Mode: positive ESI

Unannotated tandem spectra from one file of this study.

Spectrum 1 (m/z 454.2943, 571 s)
<mz>454.2948</mz>
<intensity>100.0</intensity>

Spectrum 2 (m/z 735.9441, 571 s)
<mz>227.2016 727.4285 735.9443</mz>
<intensity>47.0 15.8 100.0</intensity>

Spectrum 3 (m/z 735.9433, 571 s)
<mz>54.0096 353.2467 353.7486 354.2535 399.2519 454.2947 455.2988 496.3419 497.3440 498.3461 518.3226 705.4833 706.4868 707.4958</mz>
<intensity>13.3 10.5 4.1 4.1 4.3 38.7 9.0 100.0 23.2 4.3 4.1 15.7 6.3 5.5</intensity>

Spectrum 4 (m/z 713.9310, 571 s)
<mz>713.9299</mz>
<intensity>100.0</intensity>

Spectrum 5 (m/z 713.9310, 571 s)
<mz>227.2008 713.9325</mz>
<intensity>53.5 100.0</intensity>

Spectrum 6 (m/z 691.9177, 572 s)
<mz>691.9173</mz>
<intensity>100.0</intensity>

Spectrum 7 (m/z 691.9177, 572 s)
<mz>227.2016 691.9186</mz>
<intensity>83.3 100.0</intensity>

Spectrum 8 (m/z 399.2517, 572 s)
<mz>299.1654 399.2531</mz>
<intensity>67.2 100.0</intensity>

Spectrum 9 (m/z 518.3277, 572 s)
<mz>54.0100 277.2206 295.2317 317.2140 454.3001 496.3479 497.3507 498.3525 518.3295</mz>
<intensity>8.7 4.0 4.3 3.5 4.6 100.0 23.3 4.4 4.2</intensity>

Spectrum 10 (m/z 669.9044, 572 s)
<mz>669.9044</mz>
<intensity>100.0</intensity>

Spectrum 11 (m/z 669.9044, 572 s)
<mz>227.2013 661.3928 669.9048</mz>
<intensity>73.7 26.2 100.0</intensity>

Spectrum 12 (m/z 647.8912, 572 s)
<mz>647.8898</mz>
<intensity>100.0</intensity>
